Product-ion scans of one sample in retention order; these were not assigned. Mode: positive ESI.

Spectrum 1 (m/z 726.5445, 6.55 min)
peak_mz;norm. int. (%)
665.495;6
665.267;6
604.938;3
568.441;4
561.432;2
560.932;3
553.419;7
552.408;11
470.321;4
469.316;7
440.328;15
439.328;36
435.837;5
425.313;3
340.259;2
328.246;3
327.248;20
326.244;100
312.228;6
257.198;6
245.127;3
227.174;5
213.159;18
213.124;7
205.098;4
199.149;2
197.133;3
196.132;14
193.135;3
188.068;4
185.165;6
142.085;8
141.103;3
129.101;11
128.070;4
116.070;16

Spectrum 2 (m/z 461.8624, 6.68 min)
peak_mz;norm. int. (%)
461.863;12
453.343;6
439.328;6
403.809;3
371.312;4
357.296;3
356.287;5
355.787;11
355.279;2
354.276;12
341.262;8
340.259;48
328.250;3
327.247;19
326.244;100
269.187;10
255.171;10
244.213;3
241.191;3
227.175;11
214.163;4
213.160;33
210.149;6
199.181;4
196.133;5
186.168;3
185.165;24
156.101;14
143.088;5
142.086;74
141.113;3
129.102;4
128.106;7
115.093;3
114.090;32
100.111;36

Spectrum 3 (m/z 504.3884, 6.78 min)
peak_mz;norm. int. (%)
501.325;1
454.347;2
453.342;3
441.333;1
440.330;5
439.327;19
398.314;3
389.795;1
382.787;1
357.294;2
341.264;3
340.259;12
328.249;2
327.247;18
326.243;100
255.169;1
228.178;1
227.175;5
225.170;2
220.167;1
214.162;4
213.160;25
199.182;2
196.133;7
186.167;1
185.164;13
154.158;1
148.061;1
142.086;14
130.048;1
129.101;5
116.070;3
114.090;8
112.086;1
102.053;1
100.110;2

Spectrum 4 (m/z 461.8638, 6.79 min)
peak_mz;norm. int. (%)
461.865;5
448.308;8
447.971;7
444.307;6
443.974;8
439.327;6
371.315;3
356.288;3
355.787;7
354.275;7
342.264;3
341.262;17
340.260;100
327.247;11
326.244;63
273.161;4
269.186;6
257.198;3
255.171;6
235.181;16
228.179;4
227.175;27
214.162;4
213.159;22
199.181;14
185.165;13
156.102;6
143.090;3
142.086;47
141.113;3
129.101;14
128.106;6
116.070;4
114.090;21
101.115;4
100.111;51

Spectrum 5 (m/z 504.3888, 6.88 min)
peak_mz;norm. int. (%)
504.390;3
456.366;3
453.342;2
440.332;4
439.328;19
398.816;2
398.310;2
341.262;2
340.260;6
328.247;2
327.248;18
326.244;100
312.228;2
295.200;2
273.033;1
255.172;2
251.175;4
244.214;2
227.177;5
214.163;4
213.160;25
213.122;1
199.181;3
196.134;5
186.168;2
185.165;11
144.044;2
143.089;2
142.086;28
141.113;1
129.102;4
128.070;1
116.069;2
114.090;13
112.086;1
100.111;3

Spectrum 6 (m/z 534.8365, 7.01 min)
peak_mz;norm. int. (%)
534.837;10
533.312;2
532.308;4
531.968;3
531.687;2
531.662;3
443.307;2
439.325;3
412.302;6
411.296;29
329.182;5
326.243;7
324.286;2
312.226;3
310.274;2
300.217;3
299.215;23
298.212;100
298.176;2
257.196;3
227.173;3
227.128;2
213.159;3
213.125;3
187.108;11
185.126;5
171.149;3
170.080;3
159.091;3
157.133;2
148.061;3
142.085;5
129.100;10
128.068;3
116.069;8
114.090;3

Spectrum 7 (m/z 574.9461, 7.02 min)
peak_mz;norm. int. (%)
574.949;100
573.316;20
572.347;24
572.306;46
572.003;11
571.394;12
571.061;12
561.938;11
560.931;16
553.925;16
552.917;13
535.340;12
494.344;12
433.208;30
389.181;15
345.156;17
342.238;45
340.259;12
340.221;19
326.243;13
324.291;13
324.228;14
229.153;14
217.107;37
213.124;22
188.092;83
174.056;14
173.081;31
170.081;82
130.085;13
130.049;13
129.101;41
128.070;52
120.065;14
116.070;92
111.042;22

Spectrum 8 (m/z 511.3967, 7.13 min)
peak_mz;norm. int. (%)
511.394;2
470.381;2
454.347;3
453.343;10
440.334;3
439.329;9
413.180;2
405.319;3
354.274;1
348.780;2
341.266;2
340.259;13
328.247;2
327.247;16
326.243;100
312.228;2
309.217;1
257.196;2
255.170;2
245.185;1
244.213;3
227.176;4
214.163;2
213.159;23
213.122;1
199.180;4
196.134;5
186.168;1
185.164;12
156.100;1
143.088;2
142.086;24
129.102;4
116.069;3
114.090;8
100.110;2

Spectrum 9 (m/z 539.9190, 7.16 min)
peak_mz;norm. int. (%)
496.372;7
495.870;14
449.300;7
442.269;22
440.335;10
439.831;17
439.327;85
425.310;26
413.184;11
400.195;9
399.686;11
383.284;11
382.787;16
340.260;8
333.256;9
330.186;10
329.182;60
327.246;27
326.244;100
312.228;84
298.174;7
258.144;16
227.175;17
213.160;52
202.191;21
199.145;8
196.134;10
188.111;13
187.107;89
185.165;30
171.149;15
152.070;7
142.085;37
129.102;16
116.070;16
114.090;11

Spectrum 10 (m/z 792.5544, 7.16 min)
peak_mz;norm. int. (%)
630.374;13
629.365;54
552.408;13
546.257;22
538.398;10
529.243;11
528.245;43
447.188;17
440.334;11
439.326;32
430.180;12
429.177;44
426.317;8
425.314;29
385.186;19
346.140;14
328.129;16
327.247;13
326.244;100
314.133;21
312.229;11
297.128;8
296.123;33
286.119;28
284.122;8
270.107;9
268.108;24
258.124;13
245.188;12
213.159;33
196.133;13
185.166;11
175.087;26
144.065;25
142.086;9
116.070;13

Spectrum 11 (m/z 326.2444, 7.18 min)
peak_mz;norm. int. (%)
326.243;10
296.031;2
283.061;3
257.198;3
241.154;1
214.164;3
213.160;32
212.178;2
197.060;1
196.133;5
193.132;1
187.171;1
186.168;11
185.165;100
177.018;2
174.054;1
154.157;2
144.078;1
144.044;3
142.086;5
130.064;2
129.101;21
128.070;5
123.115;1
117.070;1
116.070;7
115.092;2
114.090;38
112.076;1
109.100;2
101.106;1
101.078;4
100.075;45
97.099;1
96.079;1
95.085;4

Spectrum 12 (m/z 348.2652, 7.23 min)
peak_mz;norm. int. (%)
257.197;8
236.184;5
235.181;40
225.156;5
212.072;5
207.150;8
195.076;5
193.132;6
193.103;6
185.166;4
185.069;5
178.105;6
174.058;8
153.105;4
146.061;5
144.045;7
142.086;29
130.107;5
130.085;4
130.063;10
129.101;83
128.069;6
127.085;7
120.079;15
119.066;4
118.066;5
115.092;7
114.090;100
111.089;5
110.096;5
109.099;8
105.068;5
102.090;5
101.105;8
100.110;11
95.084;9

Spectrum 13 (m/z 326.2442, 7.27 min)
peak_mz;norm. int. (%)
326.243;7
257.196;3
222.159;1
214.163;4
213.160;37
205.133;3
196.134;8
195.152;1
191.118;1
186.168;10
185.165;100
182.115;1
154.158;2
144.044;4
142.085;5
130.086;2
130.065;2
129.101;11
128.070;6
126.091;1
115.091;2
114.090;38
109.098;1
105.069;1
101.108;1
101.079;2
100.074;43
96.079;1
95.085;1

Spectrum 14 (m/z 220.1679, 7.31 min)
peak_mz;norm. int. (%)
217.101;11
204.137;12
196.135;13
196.110;13
194.110;16
193.106;13
192.093;31
191.096;11
185.165;70
182.959;15
182.116;23
179.024;15
172.113;12
165.050;25
159.116;14
158.043;12
156.138;11
156.045;12
154.121;13
150.130;34
148.117;16
144.085;14
135.044;15
129.102;32
129.069;12
122.094;29
122.058;11
119.053;26
115.085;12
115.051;12
114.090;100
106.071;20
105.068;80
97.969;12
97.028;13
95.083;16

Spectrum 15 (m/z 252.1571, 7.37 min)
peak_mz;norm. int. (%)
252.156;100
249.168;19
220.128;19
198.039;25
194.092;20
177.151;28
176.033;19
172.047;26
172.021;45
156.970;23
149.096;25
147.115;25
145.012;19
144.082;25
143.036;39
142.044;18
141.070;20
140.984;29
139.086;68
135.056;28
131.068;26
130.086;18
130.063;21
129.100;23
123.024;23
122.023;25
121.085;20
120.046;19
112.038;67
110.058;39
109.099;60
105.068;54
103.051;24
95.085;31
95.021;23
94.997;19

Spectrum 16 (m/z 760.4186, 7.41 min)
peak_mz;norm. int. (%)
758.493;12
632.419;10
517.250;10
516.243;14
499.237;25
498.236;63
439.326;11
418.181;13
417.177;34
400.170;19
399.167;100
389.175;8
373.151;8
371.170;10
353.196;10
352.186;36
326.243;19
316.129;13
298.175;8
298.118;15
288.130;7
283.116;7
282.110;28
271.128;8
270.118;10
245.186;20
215.139;7
201.122;9
187.084;11
171.147;7
159.091;50
147.077;8
130.064;29
129.102;13
116.068;16
100.110;10

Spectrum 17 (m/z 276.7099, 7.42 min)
peak_mz;norm. int. (%)
231.080;3
222.124;2
220.087;23
219.081;3
213.163;5
205.134;3
205.100;10
204.092;2
203.086;8
202.078;4
201.049;4
196.133;7
195.148;3
192.092;24
191.118;3
191.086;14
185.164;11
182.117;3
177.103;7
165.104;2
165.072;3
150.128;6
149.106;5
142.085;22
129.102;18
128.062;2
122.097;4
115.090;7
114.090;100
109.100;3
106.071;4
105.069;47
105.044;2
101.106;3
100.111;4
95.084;5

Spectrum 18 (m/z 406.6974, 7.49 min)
peak_mz;norm. int. (%)
406.697;100
398.694;2
398.193;3
397.692;9
385.683;1
385.187;4
384.684;10
376.182;2
375.678;3
351.159;3
350.657;10
350.156;32
341.151;4
341.092;1
336.159;2
333.752;1
333.252;4
328.142;7
327.654;3
327.152;8
326.243;6
318.144;1
314.146;2
305.140;3
293.122;3
284.117;5
280.116;1
277.211;3
276.709;7
271.109;2
220.168;5
142.086;2
130.064;10
129.101;4
121.100;1
116.070;2

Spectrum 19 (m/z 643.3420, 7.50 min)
peak_mz;norm. int. (%)
600.371;6
525.384;6
524.380;21
513.257;2
512.250;6
431.193;2
425.314;5
413.302;3
413.182;13
412.301;9
411.297;46
395.173;3
332.220;2
326.244;13
313.230;11
312.228;100
312.133;4
299.216;6
298.213;28
296.124;3
270.122;3
235.181;3
213.160;19
201.122;4
199.144;32
196.132;9
185.164;7
173.128;6
172.151;2
171.149;24
159.092;17
142.086;8
130.064;9
129.101;6
116.069;5
114.090;4

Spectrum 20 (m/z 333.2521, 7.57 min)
peak_mz;norm. int. (%)
333.252;4
327.247;18
326.244;100
312.229;4
277.211;9
276.709;15
270.204;4
257.199;4
243.175;3
235.182;6
227.175;6
222.169;4
221.165;20
220.168;55
214.160;6
213.159;44
209.131;4
196.133;20
185.165;28
183.119;4
182.117;8
150.129;53
144.044;4
143.091;3
142.086;21
130.105;4
129.102;51
123.114;3
120.045;4
115.085;4
114.091;29
109.100;4
105.068;18
101.106;7
97.099;3
95.084;4

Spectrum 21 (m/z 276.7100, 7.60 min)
peak_mz;norm. int. (%)
275.143;4
274.097;4
257.199;8
243.181;5
235.110;10
227.176;4
222.158;7
222.124;7
221.097;6
220.088;100
219.077;4
217.050;5
213.921;9
211.983;6
208.141;5
205.102;16
204.093;6
203.086;20
199.034;5
193.134;4
192.093;45
191.085;11
165.103;5
152.143;4
148.988;6
147.114;4
142.085;6
137.070;5
130.102;4
129.103;21
122.095;4
121.097;5
117.068;5
115.084;6
105.069;14
99.985;4

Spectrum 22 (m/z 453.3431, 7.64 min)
peak_mz;norm. int. (%)
453.344;50
342.264;3
341.262;13
340.260;79
327.246;10
326.243;46
277.211;2
276.709;3
257.198;6
255.172;3
241.193;7
228.179;3
227.175;22
220.166;5
213.159;30
211.152;11
210.149;85
205.133;3
199.180;14
197.136;8
196.133;57
186.167;4
185.165;32
181.108;2
166.086;4
156.103;3
144.044;4
142.086;11
130.064;3
129.102;24
128.106;5
115.085;4
114.091;20
101.113;4
100.111;100
95.084;4

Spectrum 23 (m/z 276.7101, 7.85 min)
peak_mz;norm. int. (%)
263.109;2
235.109;3
222.159;2
220.166;5
220.087;19
214.162;7
213.160;55
206.169;5
205.102;2
203.087;2
197.164;3
196.160;2
196.133;30
192.092;6
191.083;2
186.169;11
185.165;75
183.120;3
182.118;17
169.146;3
164.125;4
154.121;4
150.129;100
142.085;13
139.084;2
129.101;9
127.135;2
122.097;2
115.091;3
114.090;70
113.103;2
112.073;3
105.068;2
101.108;2
100.112;3
100.074;7

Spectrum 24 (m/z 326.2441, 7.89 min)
peak_mz;norm. int. (%)
326.245;9
312.229;6
295.201;2
250.217;2
241.155;2
238.107;2
224.195;2
220.082;2
214.159;5
213.160;29
199.147;2
196.134;3
186.169;15
185.165;100
179.118;2
154.160;2
143.122;4
142.086;7
135.116;3
129.103;5
128.070;7
128.049;2
123.117;4
123.058;2
121.101;4
116.108;3
115.095;5
114.090;38
112.074;2
105.069;5
101.076;4
100.109;2
100.074;39
97.098;3
96.081;2
95.084;4

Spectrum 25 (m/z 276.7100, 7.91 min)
peak_mz;norm. int. (%)
275.208;4
259.178;1
258.184;5
241.153;2
235.111;4
227.172;2
220.169;7
220.088;15
214.164;6
213.160;34
212.177;1
206.169;2
203.086;3
197.137;3
196.132;24
192.094;5
186.168;4
185.164;50
182.118;9
170.149;2
169.146;4
164.127;2
154.121;4
151.132;2
150.129;100
147.115;2
142.087;9
131.117;4
130.087;2
129.101;6
129.075;2
128.069;1
114.090;52
112.074;4
105.068;2
100.076;5

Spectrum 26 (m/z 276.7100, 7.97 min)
peak_mz;norm. int. (%)
275.207;13
258.180;6
235.110;7
228.180;4
220.168;5
220.088;62
214.165;6
213.159;64
206.167;6
205.102;5
204.092;4
203.083;7
197.138;5
196.133;27
195.149;4
192.092;18
191.084;3
186.166;6
185.164;54
182.117;7
166.086;3
164.127;5
154.121;3
150.129;100
144.043;4
143.090;3
142.086;11
131.117;5
129.100;10
120.080;8
115.093;7
114.090;61
105.068;5
101.107;3
99.988;4
95.085;4

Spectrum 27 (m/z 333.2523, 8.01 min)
peak_mz;norm. int. (%)
327.248;15
326.297;2
326.244;100
312.228;1
277.210;5
276.710;24
255.173;1
236.184;3
235.181;27
227.175;5
221.169;2
220.168;76
214.163;2
213.160;29
206.170;3
199.180;1
197.136;3
196.133;29
186.168;1
185.165;21
182.117;3
164.127;5
150.129;28
142.086;9
129.101;2
122.096;8
114.090;15
105.068;10
100.111;8
100.074;1

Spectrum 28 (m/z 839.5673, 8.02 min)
peak_mz;norm. int. (%)
667.499;2
666.498;4
665.495;14
553.412;8
552.412;19
514.337;1
441.333;2
440.332;11
439.328;49
425.314;1
340.260;3
328.251;2
327.247;20
326.244;100
313.234;1
312.228;4
255.170;1
228.179;2
227.177;3
214.163;3
213.160;16
210.150;2
197.135;1
196.133;17
185.165;4
142.085;5
129.102;1
114.090;2
100.111;1

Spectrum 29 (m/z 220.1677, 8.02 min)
peak_mz;norm. int. (%)
217.093;5
199.230;6
198.220;49
192.093;12
191.088;7
189.067;6
181.022;5
178.131;5
177.143;5
177.056;11
174.129;5
171.118;6
169.065;5
166.978;6
166.123;7
166.008;5
165.054;6
152.142;4
150.054;5
150.026;6
149.023;100
147.020;4
143.036;5
137.084;4
132.060;4
122.095;25
117.055;4
115.053;11
114.091;9
113.961;4
112.075;4
111.035;4
106.073;6
105.069;42
103.056;4
95.085;9

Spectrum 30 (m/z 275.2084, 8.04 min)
peak_mz;norm. int. (%)
256.131;9
213.157;18
210.151;17
200.128;75
199.185;10
196.132;10
192.096;16
190.144;10
186.177;12
185.165;50
182.114;11
174.983;12
154.119;10
150.130;53
144.080;20
142.085;21
140.105;33
139.085;21
133.028;12
130.121;10
129.101;27
129.061;10
128.108;13
122.065;12
114.983;14
114.091;100
110.095;20
109.098;10
108.043;9
106.067;12
105.068;38
104.051;24
102.946;9
100.111;45
98.056;17
95.082;10

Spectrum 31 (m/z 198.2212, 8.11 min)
peak_mz;norm. int. (%)
194.097;5
169.134;28
157.023;6
154.093;10
154.073;79
153.139;5
153.064;25
152.060;5
151.091;5
149.103;4
142.047;7
141.140;7
137.070;10
127.088;8
126.077;9
125.068;10
124.967;5
124.112;51
123.093;4
121.076;5
119.083;5
117.933;5
116.975;11
115.055;8
114.969;5
113.114;5
112.956;4
112.117;8
112.026;4
110.095;6
108.079;5
107.068;4
106.992;22
100.075;31
99.064;9
98.059;100

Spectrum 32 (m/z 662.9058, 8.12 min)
peak_mz;norm. int. (%)
660.786;6
641.309;7
621.932;7
619.267;14
615.730;9
608.712;8
566.239;20
538.397;13
510.213;7
490.707;6
456.291;9
455.288;10
442.267;9
439.331;15
426.310;20
425.314;45
342.202;22
340.258;10
329.182;17
328.185;6
327.249;20
326.243;60
313.233;20
312.228;100
302.152;13
298.211;9
271.166;7
243.133;15
213.157;13
199.143;6
196.132;8
188.106;6
187.107;11
185.167;9
142.086;11
116.070;9

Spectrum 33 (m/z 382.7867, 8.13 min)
peak_mz;norm. int. (%)
381.152;17
327.248;14
326.244;100
312.227;7
295.116;11
257.146;7
253.097;7
235.181;7
227.176;7
221.165;9
220.168;41
214.163;8
213.159;31
209.080;15
199.144;12
196.133;30
195.064;9
192.154;9
185.165;31
173.128;8
171.149;16
160.095;20
159.092;69
150.129;8
144.044;10
142.086;23
132.079;17
131.067;10
130.064;76
129.101;19
128.070;7
126.054;9
114.091;47
105.068;14
98.059;15
95.084;6

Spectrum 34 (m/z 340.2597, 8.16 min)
peak_mz;norm. int. (%)
340.260;25
326.244;2
244.203;2
235.181;6
228.178;1
227.175;9
213.160;12
211.152;1
210.149;12
200.184;1
199.180;7
196.134;10
186.167;1
185.165;14
182.118;3
181.109;1
171.135;1
166.086;2
157.137;17
156.101;1
142.086;4
131.116;1
128.106;7
122.095;3
114.090;16
105.069;8
101.114;6
100.111;100
100.074;2

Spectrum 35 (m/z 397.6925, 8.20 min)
peak_mz;norm. int. (%)
397.692;100
389.188;2
388.685;3
388.319;2
376.683;2
376.184;2
375.678;3
342.149;2
341.653;9
341.151;25
340.260;5
337.237;3
334.240;4
333.255;2
332.145;4
327.151;4
326.245;4
319.137;4
318.146;4
284.118;6
280.693;2
278.197;2
277.696;2
276.710;2
275.112;3
257.165;2
255.171;2
227.174;3
220.169;2
213.160;2
196.135;2
185.163;2
144.062;2
144.044;2
130.064;13
100.110;4

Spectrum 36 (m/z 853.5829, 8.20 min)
peak_mz;norm. int. (%)
766.319;2
765.315;2
680.515;6
679.512;11
568.445;1
567.431;5
566.428;14
553.411;5
552.413;10
455.346;2
454.346;9
453.343;30
441.334;3
440.332;8
439.329;36
354.275;3
342.264;2
341.263;13
340.260;48
327.296;1
327.248;17
326.244;100
265.936;2
227.175;11
214.162;2
213.159;16
210.149;9
199.181;3
197.136;4
196.133;25
185.164;7
156.103;1
143.089;2
142.085;9
114.090;2
100.111;2

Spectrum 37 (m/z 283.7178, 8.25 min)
peak_mz;norm. int. (%)
280.133;10
267.113;6
254.130;6
249.111;8
248.107;30
235.111;7
227.176;9
221.114;5
221.092;10
220.111;14
220.088;41
213.159;19
210.148;12
205.101;8
204.092;6
203.085;8
199.180;7
196.133;7
192.094;15
189.078;19
185.164;31
174.055;18
157.137;16
150.130;36
144.045;5
143.061;9
142.086;6
129.102;6
117.070;9
116.107;5
115.095;4
115.053;5
114.091;27
105.033;4
101.114;10
100.111;100

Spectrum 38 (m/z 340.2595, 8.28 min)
peak_mz;norm. int. (%)
340.259;10
327.247;4
326.243;32
249.197;2
241.234;1
240.232;5
235.181;4
227.176;6
220.166;2
214.164;1
213.159;16
210.149;10
199.181;6
196.133;14
186.169;2
185.165;23
182.117;5
166.086;2
164.128;1
157.137;6
154.123;1
150.129;20
142.085;7
131.117;1
129.102;2
128.107;2
128.070;1
122.096;2
115.093;1
114.090;30
105.069;13
101.114;5
100.111;100
100.074;2

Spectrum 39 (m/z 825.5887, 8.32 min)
peak_mz;norm. int. (%)
666.499;4
665.495;9
554.418;1
553.414;8
552.411;25
441.334;2
440.331;13
439.328;54
340.259;1
328.249;2
327.247;19
326.244;100
227.175;3
214.163;2
213.160;14
197.136;2
196.133;18
185.165;5
142.086;5
114.090;1

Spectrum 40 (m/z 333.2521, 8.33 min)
peak_mz;norm. int. (%)
333.253;5
328.249;5
327.244;19
326.244;100
312.196;4
277.717;4
277.210;15
276.710;45
255.170;6
251.233;4
235.184;7
220.168;98
214.165;5
213.159;28
206.170;6
197.136;5
196.133;29
186.168;4
185.165;22
183.138;4
164.131;4
151.011;4
150.129;35
144.052;5
142.085;32
135.052;5
131.002;5
129.102;5
123.116;8
115.087;4
114.090;24
109.099;3
105.071;6
101.113;4
100.111;5
97.103;3

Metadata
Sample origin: Photorhabdus or Xenorhabdus
MS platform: impact
Study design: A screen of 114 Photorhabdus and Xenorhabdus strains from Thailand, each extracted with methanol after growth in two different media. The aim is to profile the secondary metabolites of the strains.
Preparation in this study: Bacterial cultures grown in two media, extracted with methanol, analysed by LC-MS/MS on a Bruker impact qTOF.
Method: Bruker impact qTOF LC-MS/MS
Extract: methanol
Material: bacterial culture extract
Data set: PhotoXeno Thai screen
